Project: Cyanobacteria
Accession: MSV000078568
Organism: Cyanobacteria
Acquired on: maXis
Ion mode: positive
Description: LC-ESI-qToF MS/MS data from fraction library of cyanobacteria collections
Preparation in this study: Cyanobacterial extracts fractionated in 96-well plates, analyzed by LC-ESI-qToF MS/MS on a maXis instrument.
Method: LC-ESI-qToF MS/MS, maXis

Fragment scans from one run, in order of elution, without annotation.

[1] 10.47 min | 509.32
{158.97, 1261}; {175.14, 800}; {183.22, 831}
{192.91, 615}; {215.79, 662}; {221.08, 739}
{226.95, 984}; {252.87, 646}; {271.31, 569}
{306.89, 1323}; {308.90, 800}; {324.88, 739}
{366.90, 615}; {374.89, 600}; {376.82, 600}
{395.85, 677}; {406.94, 615}; {437.19, 630}
{453.78, 554}; {465.25, 600}; {466.03, 554}
{475.43, 615}; {492.54, 1631}; {498.26, 662}
{502.46, 585}; {509.32, 10000}; {509.55, 1508}
{509.66, 877}

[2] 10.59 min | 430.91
{123.12, 493}; {158.97, 1156}; {226.95, 10000}
{227.01, 481}; {227.96, 519}; {294.94, 481}
{311.29, 637}; {320.86, 377}; {362.93, 883}
{365.17, 454}; {428.30, 935}; {429.26, 896}
{429.31, 468}; {431.26, 688}

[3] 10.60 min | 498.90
{114.95, 801}; {156.99, 760}; {158.96, 4167}
{176.36, 739}; {184.89, 760}; {206.11, 1088}
{226.84, 1006}; {226.95, 10000}; {227.95, 760}
{228.95, 965}; {294.94, 801}; {320.86, 2382}
{349.33, 903}; {362.92, 2915}; {363.92, 862}
{381.81, 780}; {388.85, 822}; {410.76, 760}
{430.92, 1252}; {431.92, 862}; {434.90, 986}
{455.35, 1047}; {495.57, 1171}; {496.31, 1212}
{496.57, 1541}; {496.82, 862}; {497.37, 534}
{498.80, 1520}

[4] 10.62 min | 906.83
{158.97, 624}; {226.95, 10000}; {228.95, 706}
{244.94, 706}; {284.91, 756}; {296.86, 591}
{311.90, 821}; {362.93, 1774}; {363.92, 526}
{425.87, 575}; {430.91, 1346}; {441.31, 608}
{486.50, 756}; {498.90, 985}; {566.89, 1609}
{570.38, 640}; {607.27, 690}; {634.88, 1840}
{702.86, 1248}; {703.88, 575}; {744.81, 690}
{770.86, 1166}; {771.86, 854}; {793.32, 608}
{823.79, 608}; {838.85, 1166}; {840.84, 739}
{851.77, 624}

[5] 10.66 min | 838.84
{90.97, 726}; {158.97, 792}; {167.16, 710}
{226.95, 10000}; {227.95, 957}; {260.88, 726}
{294.94, 1023}; {300.33, 710}; {362.93, 1584}
{382.30, 611}; {430.91, 2542}; {447.90, 627}
{466.53, 891}; {475.84, 1139}; {485.43, 643}
{498.90, 974}; {499.91, 611}; {501.86, 759}
{524.83, 627}; {566.89, 1881}; {567.89, 611}
{604.91, 693}; {609.76, 743}; {634.88, 1848}
{641.68, 611}; {702.86, 1931}; {770.85, 1089}
{838.56, 693}

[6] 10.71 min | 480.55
{189.05, 570}; {226.95, 676}; {242.28, 380}
{252.88, 486}; {254.87, 560}; {256.30, 454}
{297.83, 422}; {310.87, 475}; {311.01, 570}
{320.87, 380}; {373.22, 486}; {381.30, 1066}
{434.58, 528}; {441.30, 1235}; {450.50, 422}
{464.77, 391}; {478.46, 391}; {478.55, 370}
{480.34, 433}; {480.38, 391}; {480.55, 10000}

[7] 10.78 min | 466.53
{158.97, 565}; {182.16, 501}; {184.88, 501}
{205.07, 706}; {226.95, 950}; {227.96, 514}
{228.96, 1219}; {252.88, 501}; {256.96, 501}
{332.82, 526}; {341.22, 462}; {352.81, 462}
{353.26, 616}; {354.27, 552}; {355.09, 526}
{408.72, 642}; {427.29, 526}; {463.29, 501}
{464.25, 462}; {464.52, 334}; {466.33, 552}
{466.53, 10000}; {466.83, 732}

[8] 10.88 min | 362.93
{90.97, 795}; {103.61, 678}; {158.97, 6436}
{203.13, 814}; {226.95, 10000}; {229.86, 795}
{263.13, 698}; {296.86, 795}; {360.12, 775}
{360.32, 640}; {361.22, 795}; {361.32, 620}
{363.18, 543}; {363.24, 1318}

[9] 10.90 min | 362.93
{68.19, 636}; {90.97, 701}; {110.06, 685}
{133.96, 587}; {158.96, 10000}; {159.97, 522}
{205.11, 604}; {226.95, 6265}; {227.01, 897}
{227.95, 620}; {244.97, 865}; {268.31, 604}
{286.31, 604}; {292.97, 718}; {293.13, 636}
{293.29, 636}; {294.99, 636}; {298.28, 652}
{307.19, 701}; {338.86, 848}; {360.26, 571}
{360.32, 832}; {361.15, 440}; {361.32, 1371}
{362.69, 587}; {363.15, 718}; {363.16, 490}
{363.25, 506}

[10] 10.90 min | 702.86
{158.96, 2490}; {187.15, 485}; {226.95, 10000}
{243.93, 565}; {266.43, 619}; {295.93, 471}
{298.91, 363}; {362.92, 2893}; {368.89, 498}
{420.88, 565}; {430.92, 5303}; {431.92, 807}
{498.90, 1615}; {500.00, 511}; {500.91, 606}
{566.82, 632}; {566.89, 1561}; {567.90, 457}
{585.44, 592}; {626.86, 619}; {634.87, 350}
{638.87, 632}; {665.41, 606}; {700.35, 552}
{702.86, 1010}

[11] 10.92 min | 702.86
{90.98, 596}; {95.12, 815}; {158.74, 690}
{158.97, 3496}; {197.00, 862}; {226.95, 10000}
{232.14, 721}; {243.94, 737}; {255.96, 847}
{269.96, 611}; {286.31, 659}; {352.84, 721}
{362.93, 1849}; {379.13, 690}; {382.28, 596}
{430.91, 9829}; {432.92, 784}; {442.29, 659}
{496.92, 706}; {498.90, 4500}; {499.67, 988}
{507.03, 753}; {566.13, 611}; {566.89, 2883}
{567.91, 721}; {699.00, 737}; {699.45, 627}
{702.86, 972}

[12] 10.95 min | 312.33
{49.66, 565}; {49.92, 993}; {107.97, 593}
{110.07, 524}; {158.96, 510}; {166.27, 607}
{226.95, 717}; {242.14, 497}; {243.94, 1214}
{244.85, 731}; {244.96, 704}; {257.10, 621}
{292.30, 524}; {309.29, 621}; {310.14, 759}
{310.16, 538}; {310.35, 704}; {312.32, 10000}
{312.41, 565}

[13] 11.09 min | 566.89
{109.11, 614}; {150.97, 771}; {158.96, 3242}
{184.89, 614}; {202.00, 700}; {226.95, 10000}
{227.96, 614}; {228.96, 872}; {230.94, 643}
{272.92, 629}; {282.32, 814}; {291.00, 914}
{294.94, 2100}; {295.94, 629}; {330.84, 586}
{362.93, 7744}; {363.93, 986}; {421.83, 586}
{430.91, 7773}; {431.82, 629}; {431.92, 786}
{478.55, 643}; {498.90, 843}; {532.33, 700}
{546.84, 586}; {564.60, 1714}; {566.64, 1400}
{566.88, 600}

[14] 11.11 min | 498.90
{90.98, 800}; {93.91, 588}; {158.97, 1901}
{159.97, 875}; {184.89, 558}; {226.95, 10000}
{227.95, 558}; {252.87, 468}; {294.94, 829}
{362.93, 1403}; {388.86, 362}; {430.92, 528}
{495.57, 407}; {495.71, 634}; {496.27, 739}
{496.31, 829}; {496.39, 543}; {496.51, 392}
{496.59, 1207}; {496.82, 754}; {497.33, 453}

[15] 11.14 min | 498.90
{87.12, 657}; {90.98, 642}; {117.27, 642}
{158.96, 992}; {164.93, 671}; {184.89, 1080}
{226.95, 10000}; {227.96, 1110}; {228.97, 627}
{294.94, 1066}; {320.85, 569}; {360.10, 511}
{362.93, 1884}; {363.93, 774}; {364.98, 511}
{388.84, 438}; {404.84, 701}; {430.91, 438}
{434.28, 584}; {454.11, 657}; {454.79, 526}
{455.31, 540}; {457.25, 555}; {496.31, 453}
{496.37, 540}; {496.54, 540}; {497.38, 555}
{498.81, 627}

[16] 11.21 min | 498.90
{90.97, 526}; {158.96, 2937}; {174.65, 485}
{184.88, 360}; {217.26, 512}; {225.86, 499}
{226.95, 10000}; {227.95, 1108}; {228.95, 582}
{230.93, 651}; {294.94, 1053}; {320.87, 429}
{329.97, 540}; {361.25, 706}; {362.93, 2244}
{364.92, 499}; {428.23, 679}; {430.91, 526}
{451.45, 554}; {460.45, 596}; {464.53, 720}
{470.36, 540}; {495.57, 859}; {496.34, 803}
{496.57, 1205}; {497.27, 582}

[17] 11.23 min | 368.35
{79.44, 182}; {97.45, 233}; {134.27, 163}
{135.05, 196}; {143.23, 163}; {144.10, 252}
{183.18, 182}; {207.96, 172}; {231.57, 256}
{252.87, 779}; {258.27, 172}; {282.32, 6978}
{283.32, 1412}; {288.43, 177}; {294.27, 172}
{299.32, 168}; {308.33, 709}; {309.34, 443}
{312.33, 186}; {324.32, 438}; {324.81, 205}
{326.34, 3347}; {327.35, 1379}; {328.35, 275}
{365.13, 205}; {366.17, 210}; {366.21, 252}
{368.35, 10000}

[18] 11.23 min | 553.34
{184.89, 344}; {216.91, 310}; {268.32, 336}
{352.03, 361}; {362.92, 419}; {385.18, 411}
{401.94, 361}; {420.88, 378}; {441.21, 1141}
{441.33, 352}; {442.22, 369}; {465.20, 369}
{497.14, 378}; {497.28, 10000}; {498.29, 4321}
{499.28, 789}; {500.29, 319}; {509.83, 336}
{515.30, 336}; {517.35, 453}; {518.33, 386}
{538.30, 663}; {550.58, 495}; {550.62, 739}
{551.63, 478}; {553.24, 327}; {553.33, 906}
{553.46, 344}

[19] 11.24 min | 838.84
{158.97, 2124}; {188.12, 732}; {216.93, 769}
{226.95, 10000}; {227.94, 751}; {228.95, 806}
{294.94, 2014}; {298.03, 1135}; {300.90, 769}
{301.14, 732}; {305.17, 751}; {362.93, 1959}
{410.86, 806}; {430.91, 3113}; {444.83, 861}
{498.90, 861}; {563.18, 842}; {566.88, 3462}
{634.87, 1575}; {702.87, 2179}; {703.87, 970}
{704.94, 732}; {723.77, 970}; {770.85, 970}
{775.90, 677}; {836.17, 732}; {838.54, 1208}
{838.85, 824}

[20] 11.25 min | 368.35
{101.53, 290}; {184.89, 360}; {221.35, 360}
{232.02, 268}; {235.13, 268}; {236.27, 275}
{252.88, 501}; {253.88, 396}; {255.56, 374}
{280.99, 304}; {281.31, 396}; {282.32, 6934}
{283.32, 1914}; {294.82, 282}; {298.32, 480}
{301.23, 403}; {301.86, 261}; {308.33, 1222}
{309.33, 565}; {312.32, 290}; {326.29, 311}
{326.34, 5771}; {327.34, 763}; {346.23, 480}
{350.28, 346}; {366.22, 325}; {368.35, 10000}
{368.42, 544}

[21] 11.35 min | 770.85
{55.15, 684}; {158.96, 2290}; {216.92, 615}
{226.95, 10000}; {236.14, 649}; {294.94, 1111}
{295.94, 752}; {308.84, 649}; {362.93, 2871}
{384.49, 820}; {411.75, 991}; {430.91, 4666}
{432.91, 718}; {498.90, 1606}; {499.90, 1008}
{543.72, 649}; {550.81, 649}; {566.89, 3982}
{607.92, 649}; {634.88, 2205}; {636.85, 786}
{671.72, 615}; {702.87, 889}; {719.85, 752}
{768.60, 701}; {768.83, 752}; {770.67, 615}
{770.85, 701}

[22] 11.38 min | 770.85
{122.45, 1224}; {158.96, 6367}; {160.96, 1017}
{162.95, 1079}; {226.95, 10000}; {227.95, 1473}
{228.96, 955}; {229.07, 851}; {235.21, 789}
{294.95, 934}; {344.72, 996}; {362.93, 5205}
{391.85, 1183}; {430.91, 2822}; {487.22, 934}
{498.90, 2573}; {499.90, 2117}; {500.93, 975}
{503.19, 872}; {506.55, 872}; {535.56, 830}
{566.89, 2158}; {568.92, 851}; {632.82, 830}
{634.87, 1432}; {702.83, 913}; {702.87, 809}
{770.86, 913}

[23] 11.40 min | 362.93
{90.97, 753}; {119.43, 696}; {124.24, 554}
{158.96, 7144}; {161.98, 511}; {168.67, 611}
{226.95, 10000}; {227.95, 1406}; {228.95, 1265}
{295.15, 639}; {301.88, 852}; {324.91, 611}
{360.23, 540}; {361.15, 895}; {361.30, 426}
{363.17, 654}; {363.24, 1136}

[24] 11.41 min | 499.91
{90.97, 521}; {158.96, 2629}; {159.97, 469}
{184.89, 1328}; {226.95, 10000}; {226.99, 521}
{227.95, 925}; {228.96, 482}; {252.88, 794}
{261.11, 508}; {294.94, 1081}; {316.88, 456}
{320.87, 755}; {325.37, 469}; {333.20, 456}
{362.92, 1719}; {363.93, 573}; {366.89, 664}
{388.85, 404}; {430.91, 573}; {442.32, 768}
{455.33, 586}; {495.39, 586}; {496.54, 430}
{496.81, 586}; {497.58, 794}; {497.81, 560}
{497.85, 482}

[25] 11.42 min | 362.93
{108.08, 593}; {158.96, 6367}; {159.96, 905}
{160.97, 796}; {176.97, 562}; {192.91, 687}
{226.95, 10000}; {227.95, 1170}; {263.12, 624}
{294.94, 499}; {295.09, 999}; {300.74, 562}
{360.11, 656}; {360.24, 530}; {360.38, 546}
{361.19, 609}; {361.23, 593}; {363.01, 562}
{363.24, 452}; {363.29, 983}

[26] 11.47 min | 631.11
{158.96, 5913}; {167.49, 676}; {226.95, 10000}
{227.95, 625}; {246.10, 794}; {254.91, 659}
{263.13, 709}; {294.94, 1504}; {347.18, 608}
{362.92, 5879}; {364.93, 625}; {395.22, 625}
{400.92, 625}; {420.89, 642}; {425.88, 625}
{428.93, 693}; {430.91, 5405}; {462.84, 676}
{490.85, 743}; {498.89, 1098}; {499.01, 760}
{518.84, 676}; {549.32, 659}; {566.89, 709}
{598.40, 963}; {628.65, 861}; {631.11, 4341}
{631.45, 1909}

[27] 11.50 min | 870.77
{46.87, 854}; {158.96, 757}; {200.95, 893}
{226.95, 10000}; {227.96, 1378}; {236.69, 874}
{244.93, 796}; {294.94, 1029}; {299.91, 854}
{362.93, 3030}; {362.98, 874}; {424.91, 757}
{430.92, 2913}; {437.18, 874}; {441.33, 1185}
{464.92, 912}; {498.90, 1126}; {514.89, 1068}
{530.94, 815}; {566.89, 2563}; {566.95, 777}
{634.88, 1534}; {699.37, 815}; {702.87, 1417}
{703.86, 1165}; {768.86, 796}; {839.74, 835}
{867.56, 1088}

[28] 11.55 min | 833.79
{158.96, 1276}; {173.16, 1010}; {218.92, 648}
{226.95, 10000}; {227.95, 724}; {235.13, 991}
{246.89, 952}; {265.97, 933}; {294.94, 1067}
{362.93, 3201}; {382.30, 819}; {420.87, 552}
{430.91, 2229}; {498.90, 1771}; {550.58, 685}
{566.89, 1753}; {624.83, 724}; {629.52, 705}
{634.88, 1486}; {702.85, 2551}; {703.87, 781}
{830.52, 667}; {830.75, 571}

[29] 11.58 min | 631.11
{91.98, 610}; {158.97, 2795}; {158.99, 729}
{159.97, 610}; {216.92, 864}; {226.95, 10000}
{294.94, 1356}; {362.87, 644}; {362.93, 5762}
{363.94, 932}; {406.75, 898}; {407.34, 729}
{430.91, 5679}; {450.04, 610}; {456.30, 779}
{498.90, 1475}; {566.89, 1068}; {573.30, 610}
{628.89, 1085}; {629.51, 526}; {629.61, 492}
{631.11, 2119}; {631.38, 661}; {631.44, 1492}

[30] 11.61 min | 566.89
{90.97, 506}; {158.96, 4792}; {159.97, 985}
{184.89, 479}; {186.19, 559}; {186.85, 493}
{216.92, 573}; {226.26, 479}; {226.88, 519}
{226.95, 10000}; {254.28, 493}; {282.32, 599}
{294.94, 3196}; {298.32, 639}; {352.81, 506}
{362.93, 9028}; {363.93, 1411}; {430.91, 6099}
{434.70, 559}; {496.25, 586}; {497.04, 533}
{497.26, 493}; {498.90, 573}; {532.87, 493}
{563.84, 692}; {564.59, 533}; {564.91, 493}
{566.62, 1158}

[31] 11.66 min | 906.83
{59.50, 941}; {102.83, 806}; {138.12, 787}
{140.97, 902}; {149.67, 1132}; {226.95, 10000}
{227.95, 979}; {294.93, 1056}; {319.53, 883}
{352.90, 845}; {362.92, 2898}; {430.91, 2438}
{441.31, 845}; {498.89, 1075}; {525.84, 748}
{526.74, 845}; {566.89, 2323}; {608.89, 825}
{614.72, 787}; {634.88, 3245}; {636.89, 1075}
{702.87, 3455}; {714.77, 864}; {726.39, 787}
{770.85, 2092}; {771.87, 1152}; {842.35, 748}
{906.84, 941}

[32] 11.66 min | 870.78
{135.00, 671}; {158.96, 2410}; {191.03, 688}
{209.13, 654}; {226.95, 10000}; {226.99, 792}
{227.96, 1273}; {293.18, 706}; {294.95, 2238}
{320.86, 775}; {320.89, 740}; {362.93, 930}
{430.92, 3391}; {431.06, 757}; {447.90, 671}
{489.51, 671}; {498.89, 706}; {499.89, 706}
{537.00, 688}; {566.89, 1326}; {597.39, 723}
{598.86, 895}; {634.88, 895}; {635.88, 1102}
{674.82, 826}; {702.87, 2065}; {867.55, 844}
{867.94, 775}

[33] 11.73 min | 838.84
{158.96, 1747}; {226.95, 10000}; {227.96, 915}
{294.94, 865}; {305.17, 732}; {362.93, 4309}
{393.19, 765}; {428.07, 715}; {430.91, 6504}
{431.92, 882}; {432.92, 1048}; {446.90, 765}
{498.90, 3145}; {557.89, 732}; {566.89, 8037}
{567.89, 1780}; {568.88, 915}; {634.87, 2429}
{635.89, 1614}; {702.86, 5688}; {703.21, 782}
{703.86, 1132}; {704.86, 1065}; {770.84, 2363}
{772.86, 999}; {804.60, 915}; {809.01, 699}
{835.30, 732}

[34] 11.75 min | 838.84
{158.96, 581}; {226.95, 10000}; {227.96, 1329}
{228.95, 482}; {230.93, 423}; {294.94, 414}
{295.94, 423}; {336.55, 561}; {353.11, 453}
{362.93, 3552}; {416.83, 502}; {430.91, 3120}
{431.97, 581}; {442.91, 453}; {472.92, 394}
{498.90, 1812}; {509.49, 394}; {566.89, 3896}
{569.91, 463}; {634.88, 1614}; {702.86, 3760}
{703.86, 561}; {704.87, 649}; {709.10, 403}
{770.85, 817}; {770.91, 463}; {771.85, 403}
{782.45, 502}

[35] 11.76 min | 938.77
{105.32, 803}; {158.96, 967}; {160.97, 675}
{164.95, 1003}; {226.73, 821}; {226.95, 10000}
{294.95, 785}; {301.17, 675}; {322.79, 712}
{362.93, 1642}; {374.81, 712}; {464.20, 657}
{486.78, 1022}; {498.00, 748}; {498.90, 1204}
{566.89, 1295}; {584.51, 730}; {614.79, 675}
{634.87, 1552}; {641.14, 693}; {658.61, 712}
{660.11, 657}; {702.87, 1058}; {770.85, 876}
{891.61, 785}; {898.70, 675}; {907.86, 767}
{935.92, 1150}

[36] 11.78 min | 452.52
{169.16, 1050}; {180.98, 853}; {197.87, 766}
{216.93, 1006}; {226.94, 613}; {260.02, 1028}
{261.02, 700}; {277.07, 1138}; {318.87, 963}
{381.29, 1641}; {382.30, 1619}; {385.17, 831}
{414.27, 766}; {452.30, 1182}; {452.52, 10000}
{452.80, 766}

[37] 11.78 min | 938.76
{158.97, 1444}; {226.95, 10000}; {228.96, 895}
{292.91, 549}; {295.07, 549}; {297.82, 612}
{362.92, 2544}; {363.92, 628}; {430.91, 1963}
{431.92, 597}; {462.82, 549}; {498.90, 471}
{566.89, 927}; {592.82, 549}; {599.81, 581}
{634.88, 754}; {636.89, 738}; {702.86, 738}
{770.86, 644}; {772.94, 722}; {774.01, 706}
{803.69, 581}; {819.70, 581}; {842.91, 565}
{938.79, 644}; {938.88, 675}

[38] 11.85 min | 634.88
{158.96, 4502}; {159.01, 468}; {183.03, 540}
{200.95, 530}; {226.95, 9971}; {226.99, 447}
{235.13, 530}; {282.32, 499}; {294.94, 1102}
{295.94, 561}; {314.36, 561}; {358.93, 478}
{362.93, 7046}; {363.93, 1039}; {366.02, 416}
{430.91, 10000}; {431.92, 696}; {433.90, 457}
{438.90, 437}; {466.24, 520}; {498.90, 1060}
{508.91, 426}; {566.89, 905}; {569.46, 655}
{590.94, 530}; {631.44, 468}; {634.91, 437}
{634.95, 478}

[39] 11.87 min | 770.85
{51.97, 648}; {89.85, 663}; {158.96, 2393}
{226.95, 10000}; {227.95, 1605}; {228.96, 771}
{263.41, 633}; {285.92, 972}; {301.17, 679}
{303.19, 617}; {362.93, 2177}; {362.98, 617}
{363.94, 1605}; {381.29, 695}; {430.92, 4136}
{431.06, 663}; {431.91, 941}; {438.16, 648}
{468.96, 679}; {498.90, 6172}; {502.93, 617}
{566.89, 1929}; {567.88, 803}; {634.88, 1620}
{635.88, 741}; {702.86, 1003}; {767.54, 602}
{770.77, 633}

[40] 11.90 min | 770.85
{114.33, 957}; {114.42, 684}; {158.96, 2546}
{173.12, 1042}; {216.92, 718}; {226.95, 10000}
{227.96, 1077}; {228.95, 701}; {243.95, 769}
{294.94, 684}; {301.17, 701}; {362.92, 5674}
{425.57, 701}; {430.91, 2546}; {431.91, 1436}
{432.96, 854}; {494.58, 769}; {498.90, 3948}
{499.91, 1213}; {566.74, 1008}; {566.89, 2700}
{634.87, 1880}; {635.87, 735}; {652.68, 701}
{702.86, 1248}; {750.06, 769}; {768.62, 735}
{770.85, 1094}

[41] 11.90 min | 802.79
{90.97, 985}; {127.71, 901}; {146.13, 881}
{158.96, 1552}; {216.93, 901}; {226.95, 10000}
{228.96, 964}; {294.94, 1698}; {320.87, 818}
{329.25, 755}; {353.84, 839}; {362.93, 2118}
{363.93, 797}; {430.91, 2474}; {442.81, 1048}
{458.87, 901}; {498.90, 2620}; {498.97, 922}
{499.90, 818}; {522.38, 1090}; {606.80, 944}
{634.86, 1929}; {634.91, 776}; {635.86, 776}
{650.83, 922}; {657.22, 839}; {702.87, 922}
{766.47, 797}

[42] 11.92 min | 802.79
{122.10, 869}; {123.09, 762}; {132.99, 745}
{136.12, 833}; {146.12, 745}; {148.95, 745}
{158.96, 4219}; {226.95, 10000}; {261.13, 798}
{277.17, 780}; {352.90, 869}; {353.26, 745}
{362.92, 3352}; {363.93, 1011}; {430.91, 6543}
{431.91, 2021}; {441.29, 833}; {463.87, 745}
{465.22, 940}; {498.90, 1205}; {499.90, 1826}
{500.90, 1011}; {566.88, 762}; {567.89, 762}
{599.87, 745}; {634.87, 940}; {784.53, 905}
{799.59, 709}

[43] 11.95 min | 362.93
{78.64, 716}; {151.04, 986}; {158.96, 4624}
{159.96, 1334}; {205.22, 832}; {226.95, 10000}
{293.11, 793}; {361.14, 464}; {361.35, 716}
{363.25, 793}

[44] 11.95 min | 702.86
{52.52, 565}; {89.41, 766}; {90.98, 497}
{108.05, 659}; {158.96, 3601}; {183.70, 685}
{198.00, 497}; {226.95, 9424}; {227.95, 511}
{315.00, 685}; {352.90, 511}; {362.92, 3132}
{364.94, 618}; {366.89, 511}; {420.25, 497}
{430.91, 10000}; {432.92, 968}; {462.91, 551}
{495.27, 511}; {498.90, 2419}; {551.33, 538}
{566.89, 2245}; {634.86, 551}; {663.41, 591}
{682.48, 565}; {699.38, 632}; {699.80, 565}
{702.86, 659}

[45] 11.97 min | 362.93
{66.85, 713}; {89.52, 841}; {137.53, 640}
{158.96, 4590}; {226.95, 10000}; {227.96, 713}
{229.60, 640}; {263.16, 933}; {287.32, 695}
{305.16, 695}; {360.32, 750}; {361.15, 640}
{361.23, 823}; {363.19, 823}; {363.23, 530}

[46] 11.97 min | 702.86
{90.97, 507}; {103.85, 598}; {158.72, 598}
{158.96, 3130}; {204.11, 545}; {212.07, 507}
{226.95, 10000}; {227.95, 545}; {228.96, 701}
{251.14, 610}; {294.94, 1013}; {348.27, 571}
{362.92, 2338}; {362.98, 533}; {363.25, 533}
{426.81, 545}; {430.91, 8350}; {431.92, 1571}
{495.27, 688}; {498.91, 3235}; {502.86, 584}
{505.36, 533}; {528.98, 571}; {566.89, 1792}
{569.32, 545}; {607.39, 649}; {633.53, 623}
{699.57, 571}

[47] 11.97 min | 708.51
{107.97, 554}; {123.68, 667}; {226.95, 729}
{238.95, 566}; {294.94, 654}; {301.17, 566}
{430.92, 579}; {439.20, 3257}; {440.20, 2678}
{459.66, 679}; {495.26, 10000}; {496.27, 2717}
{513.79, 729}; {518.41, 792}; {551.33, 5498}
{552.33, 1774}; {553.34, 692}; {607.39, 2478}
{608.39, 1560}; {660.80, 717}; {663.45, 6592}
{664.45, 3032}; {665.46, 667}; {669.47, 704}
{705.48, 755}; {705.82, 566}; {706.47, 1333}
{708.51, 7549}

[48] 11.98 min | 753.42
{94.06, 865}; {200.95, 1307}; {226.95, 5195}
{243.94, 626}; {293.00, 663}; {294.94, 534}
{365.72, 958}; {430.91, 1639}; {447.91, 1197}
{449.16, 1068}; {456.86, 737}; {533.91, 645}
{566.88, 663}; {609.51, 847}; {634.88, 663}
{684.73, 737}; {685.43, 10000}; {686.43, 4844}
{686.72, 663}; {687.44, 1676}; {709.39, 589}
{711.36, 681}; {713.00, 718}; {726.48, 608}
{750.50, 921}; {750.83, 718}; {751.52, 829}
{753.42, 1105}

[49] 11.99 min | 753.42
{62.26, 486}; {226.95, 1466}; {228.96, 419}
{276.94, 371}; {298.91, 514}; {362.92, 724}
{367.22, 428}; {384.19, 581}; {420.82, 343}
{430.90, 571}; {447.90, 381}; {456.84, 352}
{484.96, 371}; {540.92, 438}; {660.84, 410}
{685.43, 10000}; {686.44, 4209}; {686.58, 410}
{687.44, 1295}; {688.43, 362}; {691.39, 391}
{703.42, 486}; {704.43, 343}; {749.27, 419}
{750.48, 476}; {750.53, 638}; {751.50, 391}
{753.43, 1229}

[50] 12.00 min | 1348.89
{200.64, 266}; {226.95, 1069}; {227.97, 285}
{362.92, 311}; {379.92, 278}; {430.91, 434}
{498.89, 356}; {566.88, 570}; {651.89, 337}
{672.76, 298}; {685.10, 291}; {685.43, 10000}
{686.37, 395}; {686.44, 5273}; {687.44, 1276}
{689.44, 304}; {690.66, 343}; {702.86, 395}
{726.46, 434}; {768.72, 266}; {828.78, 311}
{838.89, 311}; {1043.80, 388}; {1178.81, 369}
{1278.24, 285}; {1316.15, 272}; {1326.15, 317}
{1348.88, 1069}

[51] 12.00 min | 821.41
{76.31, 663}; {136.12, 629}; {158.96, 1377}
{160.11, 969}; {161.10, 663}; {162.11, 1071}
{163.12, 612}; {164.16, 629}; {174.94, 714}
{216.92, 731}; {226.95, 2976}; {252.87, 612}
{277.94, 765}; {341.91, 681}; {430.91, 1140}
{435.17, 748}; {447.90, 612}; {466.22, 629}
{610.92, 646}; {632.52, 629}; {682.91, 731}
{685.43, 10000}; {686.44, 4336}; {687.43, 1428}
{688.50, 612}; {727.45, 663}; {755.43, 748}
{819.46, 612}
